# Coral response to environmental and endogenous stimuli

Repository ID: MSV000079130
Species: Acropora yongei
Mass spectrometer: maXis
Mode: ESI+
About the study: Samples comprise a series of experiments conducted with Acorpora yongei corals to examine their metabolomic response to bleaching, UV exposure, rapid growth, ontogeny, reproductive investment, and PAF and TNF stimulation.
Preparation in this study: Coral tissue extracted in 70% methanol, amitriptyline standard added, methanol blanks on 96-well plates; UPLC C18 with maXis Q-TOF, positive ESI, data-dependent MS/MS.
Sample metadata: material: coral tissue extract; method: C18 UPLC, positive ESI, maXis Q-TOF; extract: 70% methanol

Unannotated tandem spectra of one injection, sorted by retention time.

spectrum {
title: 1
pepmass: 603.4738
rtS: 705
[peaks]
129.9831(20) 158.9642(22) 175.1106(12) 187.0668(13) 191.1031(18)
192.1106(17) 220.1423(13) 226.9501(100) 264.1983(12) 265.9628(68)
266.9713(13) 277.1635(16) 277.2177(18) 291.2220(20) 303.2209(13)
305.2478(13) 334.3000(14) 347.2971(15) 353.2334(12) 362.9286(19)
443.3850(13) 457.3984(13) 459.3851(15) 473.3885(18) 489.3581(18)
501.3927(74) 502.3969(15) 503.4042(32) 515.4051(18) 516.4128(18)
529.4096(33) 529.4349(22) 555.4402(14) 585.4764(25) 587.5025(26)
601.4800(22)
}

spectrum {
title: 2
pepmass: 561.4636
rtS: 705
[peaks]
149.9578(26) 158.9685(40) 200.9550(18) 201.9551(28) 216.9276(46)
218.9192(49) 226.9509(38) 228.9519(59) 280.9935(19) 294.9403(21)
295.0565(23) 317.1705(27) 323.2566(17) 340.8951(21) 357.1981(25)
358.1503(18) 385.2068(17) 406.3323(21) 406.8930(25) 407.3307(25)
419.3474(19) 420.8893(21) 430.9353(17) 449.3472(22) 450.3644(20)
471.3749(19) 472.4038(23) 491.3544(17) 529.4162(18) 529.8238(19)
556.8811(18) 558.4508(25) 559.3790(20) 559.4150(21) 559.4683(100)
559.5566(18)
}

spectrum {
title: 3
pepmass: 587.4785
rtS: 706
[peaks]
109.0971(31) 129.9877(26) 136.0051(26) 158.9609(57) 200.9300(26)
200.9531(63) 216.9210(28) 218.9276(27) 226.9516(100) 243.9416(37)
250.9445(30) 301.2076(24) 305.2310(28) 336.9385(40) 345.1526(36)
347.1521(28) 362.9267(30) 401.9347(26) 402.3298(24) 404.9207(33)
405.9064(25) 512.4156(33) 517.3469(25) 517.4633(52) 518.4795(26)
519.4705(29) 543.4380(31) 543.4720(28) 544.4793(57) 545.5324(29)
554.3718(29) 555.4313(29) 559.4677(24) 584.4895(34) 584.6079(27)
585.4823(83)
}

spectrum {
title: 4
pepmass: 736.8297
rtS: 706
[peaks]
158.9654(21) 221.1180(21) 226.9517(100) 227.9558(19) 237.2155(21)
242.9169(15) 294.9464(18) 362.9250(63) 363.9270(21) 370.8636(19)
376.3491(14) 430.9118(62) 431.9071(18) 432.9065(17) 449.3644(16)
464.8863(19) 498.9007(35) 499.9237(15) 522.6066(31) 523.5944(21)
529.8884(25) 530.8830(18) 566.8924(41) 600.5170(16) 602.2203(15)
603.4944(31) 604.4888(17) 605.5237(21) 634.8740(17) 635.8432(15)
651.8763(18) 666.5306(15) 688.5461(15) 710.8343(17) 733.3751(17)
733.5079(19)
}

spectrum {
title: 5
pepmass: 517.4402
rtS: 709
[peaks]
107.9647(39) 128.9523(33) 129.9804(31) 158.9658(89) 175.9485(42)
200.9546(40) 207.1375(34) 226.9539(100) 237.1503(35) 243.9500(47)
265.9629(34) 270.9818(23) 288.8972(32) 294.9189(39) 299.0138(39)
302.8563(24) 381.2746(17) 382.1883(33) 453.1845(32) 471.3389(22)
490.2903(44) 501.3912(29) 511.2385(34) 515.2602(29) 515.3541(34)
515.3870(34) 515.4272(22)
}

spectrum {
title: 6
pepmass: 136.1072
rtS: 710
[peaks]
91.0551(5) 93.0537(7) 93.0721(4) 94.0779(4) 95.0718(5)
96.0816(5) 104.0679(6) 104.8504(5) 105.0584(5) 105.0727(3)
106.0649(37) 107.0716(4) 108.0825(5) 112.9041(3) 118.0643(8)
120.0795(72) 120.1582(2) 121.0882(100) 121.8416(1) 122.0891(12)
132.0875(6) 134.0958(21)
}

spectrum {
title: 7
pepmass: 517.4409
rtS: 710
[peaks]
129.9848(32) 150.1278(33) 158.9632(100) 174.9361(32) 197.9806(30)
200.9585(34) 218.9236(44) 226.9455(83) 227.1741(14) 227.9577(49)
233.0762(27) 243.9342(36) 265.9566(26) 293.1134(33) 335.1164(31)
335.2038(35) 336.9258(70) 381.2936(35) 393.2976(36) 405.3874(17)
406.4339(13) 445.2710(32) 506.5957(25) 510.5453(16) 510.7841(20)
514.8532(19) 515.1874(31) 515.3522(69) 515.4550(38)
}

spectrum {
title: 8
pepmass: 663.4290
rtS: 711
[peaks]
90.9779(9) 129.9848(11) 132.9902(9) 158.9672(9) 217.1163(10)
218.9199(9) 226.9527(15) 258.9572(9) 265.1426(8) 265.9596(10)
279.2968(8) 293.1100(9) 295.9414(8) 343.1609(9) 352.9033(7)
418.9301(8) 420.8828(9) 423.3532(7) 424.8697(8) 439.1984(7)
495.2620(50) 496.2664(17) 497.2594(13) 551.3254(80) 552.3293(44)
553.3146(15) 553.3260(7) 554.3551(8) 557.4661(7) 604.0599(7)
607.3870(100) 608.3932(25) 609.3779(11) 660.5383(9) 661.4870(8)
661.5342(11)
}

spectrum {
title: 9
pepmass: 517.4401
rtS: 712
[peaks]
107.9635(48) 108.9448(35) 129.9824(52) 153.1223(46) 158.9630(89)
181.0826(28) 200.9542(100) 226.9444(50) 243.9402(41) 260.1689(43)
277.2217(47) 293.0961(51) 336.2172(35) 380.1516(35) 431.9212(33)
499.4328(43) 513.5260(45) 514.2568(34) 515.2909(40) 515.3589(53)
515.4445(93) 515.8512(27)
}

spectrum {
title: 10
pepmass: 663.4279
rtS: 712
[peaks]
141.0164(13) 158.9593(11) 200.9529(10) 213.9607(12) 226.9503(49)
259.0146(11) 282.9537(14) 294.9388(13) 305.2362(12) 362.9200(21)
366.1015(10) 383.1375(10) 407.2685(12) 439.2028(11) 440.1902(10)
447.2886(12) 470.9233(11) 476.9499(11) 495.2611(77) 496.2615(19)
498.2713(13) 503.8889(11) 551.3274(100) 551.4077(12) 552.3303(46)
552.4023(11) 558.4810(10) 569.3364(13) 572.4272(11) 599.4557(10)
607.3891(72) 608.3813(34) 609.4227(21) 629.4323(10) 661.5272(10)
661.6188(11)
}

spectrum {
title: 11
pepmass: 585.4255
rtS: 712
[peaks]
158.9600(27) 174.9359(14) 200.9514(28) 216.9314(13) 226.9479(34)
227.9665(12) 228.9502(12) 230.9329(15) 242.9279(16) 243.9389(24)
249.1744(12) 269.0029(13) 269.0976(13) 308.9959(15) 310.9020(19)
336.9292(10) 362.9060(12) 376.0419(11) 378.9226(11) 382.2966(14)
431.3547(15) 449.2268(11) 449.2690(10) 471.3726(10) 515.4309(12)
515.4761(12) 517.4545(100) 518.2587(11) 518.4492(47) 518.4821(33)
519.4597(14) 519.5009(13) 543.4672(11) 563.0382(13) 583.4470(18)
583.9070(18)
}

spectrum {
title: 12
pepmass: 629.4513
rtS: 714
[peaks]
123.0438(9) 135.0012(7) 158.9666(12) 177.0824(7) 200.9513(7)
218.9165(8) 224.0888(9) 226.9456(14) 227.9514(17) 291.9081(10)
336.9182(7) 339.1868(7) 360.2985(7) 362.9199(14) 420.8830(7)
421.9003(7) 424.8773(8) 425.1523(7) 431.3422(7) 501.4169(7)
517.4162(10) 517.4705(8) 527.4828(9) 542.4794(8) 544.4141(9)
558.4573(8) 559.4706(8) 561.4763(100) 561.5788(7) 562.4820(24)
563.4963(52) 564.4991(7) 566.4764(7) 573.4608(10) 599.4946(8)
609.3337(7)
}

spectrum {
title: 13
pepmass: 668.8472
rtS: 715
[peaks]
226.9489(100) 227.9545(13) 230.9177(12) 265.9596(11) 276.0731(16)
294.9422(14) 327.8872(12) 359.0303(13) 362.9258(26) 395.1701(16)
397.0674(13) 397.2181(11) 430.9097(21) 432.9226(28) 433.9169(15)
492.4069(12) 498.8748(14) 498.8867(12) 499.3868(14) 501.8894(18)
503.4064(11) 507.1283(15) 517.4807(16) 543.4765(15) 561.4795(14)
562.5234(11) 602.4902(13) 603.4969(63) 603.5347(14) 606.5025(12)
619.4759(12) 624.4889(14) 634.8668(19) 638.3359(12) 641.8050(11)
665.6124(14)
}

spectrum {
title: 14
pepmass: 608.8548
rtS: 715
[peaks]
129.9859(14) 150.0984(20) 193.1463(17) 200.9498(100) 201.9530(14)
211.0912(15) 216.9197(18) 226.9497(70) 228.9531(17) 241.1754(12)
265.9581(23) 281.1755(14) 281.2423(14) 294.9388(21) 303.2471(23)
319.2670(19) 335.2216(22) 336.0092(16) 336.9284(12) 337.1081(20)
347.2760(14) 362.9211(13) 377.3087(12) 379.9110(13) 406.2087(13)
419.3452(12) 426.3267(12) 430.9455(12) 512.8361(15) 518.4307(14)
518.4761(14) 573.5084(20) 605.5079(12) 606.5074(21) 606.6838(14)
607.0712(19)
}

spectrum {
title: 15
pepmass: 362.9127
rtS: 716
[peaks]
90.9779(21) 139.0390(9) 158.9642(100) 159.1910(6) 159.9678(18)
161.0166(8) 189.0510(13) 222.1223(20) 226.9473(28) 228.9545(9)
230.0626(18) 231.2670(7) 232.0531(14) 232.1788(8) 235.0930(14)
240.0464(14) 261.1890(15) 341.0880(14) 361.1737(10) 361.2380(10)
}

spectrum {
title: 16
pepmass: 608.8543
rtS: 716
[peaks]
125.0572(12) 131.9532(13) 158.9650(20) 193.1114(12) 200.9519(42)
201.9581(11) 226.9528(59) 229.0237(12) 249.1035(11) 265.9642(27)
266.9585(9) 267.9805(15) 290.2664(9) 317.2451(13) 336.9278(100)
339.0715(9) 362.9429(13) 363.9210(11) 375.3188(10) 377.9142(10)
404.9128(23) 430.3492(9) 430.9325(11) 432.3166(9) 434.8984(11)
471.2888(10) 505.4118(9) 542.8118(11) 563.1641(11) 566.8918(13)
572.4922(10) 588.4926(9) 605.5176(16) 606.3982(12) 606.5155(14)
606.9717(16)
}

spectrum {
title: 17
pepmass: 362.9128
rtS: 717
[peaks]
90.9760(13) 158.9634(100) 203.0203(9) 215.0289(11) 225.1195(9)
226.9542(68) 230.0558(30) 230.1458(6) 232.0553(61) 240.0645(8)
242.0545(16) 242.1857(5) 244.0818(12) 262.9936(9) 305.1619(10)
339.0610(9) 344.2330(10) 345.2417(9) 361.2598(12)
}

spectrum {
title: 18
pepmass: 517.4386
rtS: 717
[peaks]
107.9652(6) 128.9530(6) 158.9642(9) 175.0372(6) 226.9526(11)
242.9172(7) 243.9388(6) 249.1479(3) 265.9875(7) 268.9297(4)
276.0188(2) 289.1389(3) 291.1762(5) 365.1565(5) 405.3658(3)
449.3059(5) 507.6161(2) 509.2765(4) 509.8201(2) 510.2336(2)
510.8272(2) 511.3401(4) 512.5108(3) 512.8578(3) 514.7164(2)
515.3674(4) 515.4425(100) 515.5836(6)
}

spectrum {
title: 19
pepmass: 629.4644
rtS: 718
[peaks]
158.9603(24) 216.9234(14) 226.9550(34) 239.9671(17) 265.9583(12)
270.9734(12) 275.1995(12) 285.9396(15) 290.0465(16) 332.2283(13)
333.9391(19) 352.8938(13) 354.8818(15) 362.9292(12) 364.9283(13)
418.3626(15) 420.8738(12) 427.1813(15) 447.3675(12) 459.3466(12)
487.4283(13) 489.9139(14) 516.4562(14) 544.4459(12) 554.9302(13)
555.4648(13) 559.4803(23) 559.5577(16) 560.4946(13) 561.4841(100)
562.4830(36) 563.4976(30) 563.5522(12) 564.5095(13) 627.4112(18)
627.4944(30)
}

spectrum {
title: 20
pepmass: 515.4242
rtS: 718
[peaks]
158.9596(90) 174.9385(100) 197.9776(76) 219.0971(51) 226.9469(61)
227.9424(63) 242.9186(51) 243.9339(84) 264.9252(51) 291.1979(71)
327.1345(46) 338.3663(69) 353.9089(76) 357.1210(41) 377.3242(58)
382.9933(55) 447.0823(35) 448.4088(49) 475.3864(57) 500.2811(43)
504.1479(42) 507.9174(52) 508.3212(43) 508.9854(36) 510.0366(40)
511.8495(33) 513.2598(36) 513.3319(51)
}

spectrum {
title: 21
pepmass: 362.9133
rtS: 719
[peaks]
90.9751(24) 149.1247(6) 150.1252(11) 158.9628(100) 162.0857(9)
168.0017(8) 176.9765(13) 193.0439(13) 206.9366(4) 215.0303(9)
226.9494(56) 230.0324(4) 230.0586(22) 232.0555(20) 236.1731(8)
240.0572(11) 242.0508(16) 243.0457(8) 287.1571(5) 290.1156(5)
}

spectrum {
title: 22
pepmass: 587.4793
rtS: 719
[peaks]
145.0602(13) 158.9619(11) 159.9642(14) 207.0998(13) 216.9197(16)
226.9478(38) 243.9339(14) 265.9579(13) 277.1753(12) 285.0599(12)
293.2868(13) 301.2162(11) 310.1304(12) 336.9214(13) 336.9480(14)
340.1404(12) 362.9191(13) 401.9402(15) 404.9182(14) 420.8994(16)
497.3919(11) 516.4380(22) 517.4593(100) 518.4603(53) 519.2465(13)
519.4628(22) 520.4768(15) 545.4695(14) 549.4640(15) 551.7849(17)
556.4368(11) 557.4536(11) 571.5132(12) 585.4835(22) 585.5623(30)
585.8610(12)
}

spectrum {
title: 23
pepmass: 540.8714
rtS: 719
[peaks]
127.1101(16) 129.9863(31) 130.0074(13) 130.9918(18) 132.9878(12)
136.0020(17) 137.0926(18) 140.9573(11) 141.0873(15) 158.9614(32)
159.9694(12) 167.1412(15) 175.0675(16) 197.9720(14) 200.9505(100)
202.9593(16) 226.9509(19) 237.1160(11) 245.2256(19) 265.9653(12)
270.9714(12) 273.1840(19) 277.1819(16) 282.2812(21) 283.2718(19)
285.3153(11) 299.3022(10) 300.3119(13) 335.1707(16) 406.8467(13)
470.3188(11) 475.3516(10) 482.2801(16) 499.0311(12) 510.8730(13)
538.5818(17)
}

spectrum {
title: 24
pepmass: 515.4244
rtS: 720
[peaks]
90.9736(41) 106.9496(55) 107.9723(74) 158.9608(66) 173.0189(57)
174.9405(55) 175.9496(63) 189.0655(58) 197.9739(51) 200.9532(59)
223.1355(39) 226.9443(51) 227.9444(51) 235.1669(47) 243.9371(100)
246.2228(31) 249.1450(73) 253.1061(53) 275.1996(42) 291.1911(61)
350.0169(57) 430.1549(43) 471.3401(43) 496.2364(42) 508.1619(31)
508.4715(26) 510.4435(27) 511.1631(35) 511.9283(34) 513.3162(71)
513.4469(33)
}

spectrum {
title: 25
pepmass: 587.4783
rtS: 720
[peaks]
107.9640(27) 158.9570(27) 197.9767(20) 200.9459(19) 201.1254(20)
226.9446(30) 230.9197(23) 249.1889(32) 262.1811(24) 265.9526(31)
280.2340(20) 303.9913(31) 307.2164(21) 311.2234(16) 312.9250(20)
352.8374(22) 362.9347(16) 381.3070(18) 385.1797(18) 391.1394(18)
401.9384(20) 463.3636(17) 477.3997(18) 513.4559(27) 515.4240(19)
516.4389(38) 517.4543(100) 518.4563(87) 519.4213(20) 519.4599(16)
520.5422(18) 543.3117(19) 543.4788(18) 555.4490(20) 585.3671(24)
585.4794(58)
}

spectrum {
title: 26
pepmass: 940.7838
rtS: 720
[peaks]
118.9650(12) 158.9584(18) 159.9636(15) 198.9580(13) 217.1034(13)
226.9471(100) 228.9461(13) 253.0807(19) 276.9289(15) 319.2158(21)
362.9185(48) 394.8678(13) 402.9285(14) 430.9083(14) 431.9192(16)
519.4576(18) 539.9168(13) 559.4968(15) 563.4728(17) 566.8848(25)
587.4944(17) 599.8379(20) 605.9020(13) 608.8939(13) 624.8442(13)
665.8302(18) 666.8076(24) 667.8345(17) 676.8547(17) 687.4948(13)
695.1869(12) 741.8803(12) 770.8445(13) 805.3181(14) 870.8644(18)
906.8661(14)
}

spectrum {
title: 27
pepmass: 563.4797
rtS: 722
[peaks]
82.9166(4) 90.9793(3) 95.8686(3) 137.0525(3) 145.0956(3)
158.9628(54) 167.0171(3) 179.1029(3) 184.9750(5) 210.1777(3)
216.9226(3) 226.9492(100) 277.2173(4) 294.9423(5) 295.2077(3)
313.0590(3) 339.2405(2) 354.9004(3) 354.9754(3) 362.9294(6)
394.1248(4) 411.0952(3) 430.9299(4) 433.3615(3) 463.3639(4)
509.0329(5) 509.8145(3) 520.0477(3) 532.3506(3) 550.4747(3)
553.0458(3) 559.5045(2) 560.4855(5) 560.5367(7) 561.3778(4)
561.4784(26)
}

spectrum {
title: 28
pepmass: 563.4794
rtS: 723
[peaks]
90.9776(5) 90.9847(5) 158.9631(34) 159.1070(2) 165.0865(5)
167.1333(4) 177.0902(4) 189.0442(4) 193.1516(4) 213.1577(3)
216.9154(9) 226.9499(100) 226.9884(5) 277.2114(4) 283.2782(4)
294.9369(8) 323.0900(4) 336.9214(4) 354.8864(3) 361.0994(3)
362.9284(4) 368.0799(4) 393.2730(4) 399.9194(3) 430.9698(5)
433.3611(5) 476.3757(3) 494.3645(4) 496.2691(3) 553.0286(3)
558.3250(3) 560.4551(3) 560.5132(7) 560.9285(4) 561.3687(3)
561.4838(11)
}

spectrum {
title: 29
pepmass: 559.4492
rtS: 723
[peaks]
136.1156(32) 158.9622(51) 176.9816(19) 200.9524(26) 216.9258(30)
217.9289(24) 218.9163(60) 226.9496(100) 227.9452(27) 228.9498(37)
231.0626(22) 231.1625(33) 242.9214(24) 285.1201(39) 289.1703(21)
299.9082(21) 317.1011(28) 352.9021(22) 353.9048(21) 421.8957(23)
423.2990(25) 429.3271(29) 443.3403(31) 493.2678(31) 499.3373(20)
500.2761(33) 515.3263(29) 551.7469(22) 556.5349(27) 556.5771(21)
557.3286(21) 557.3802(18) 557.4131(33) 557.5423(20) 557.5776(21)
557.7562(19)
}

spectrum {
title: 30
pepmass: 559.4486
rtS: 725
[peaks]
133.1028(29) 158.9615(71) 181.0802(47) 194.0853(40) 197.9723(33)
200.9517(49) 205.1202(41) 216.9230(77) 218.9212(52) 220.9187(35)
221.0726(39) 226.9497(100) 239.9596(28) 293.1749(27) 298.9138(21)
353.2845(23) 355.2136(31) 357.1404(34) 374.9665(24) 383.1965(47)
406.8956(38) 421.2145(26) 429.3282(42) 430.9131(20) 434.8758(38)
486.3584(30) 516.2317(31) 516.3673(35) 517.4623(25) 523.5237(19)
525.5428(22) 527.8723(12) 529.4097(29) 557.4335(28) 557.4780(40)
557.5368(18)
}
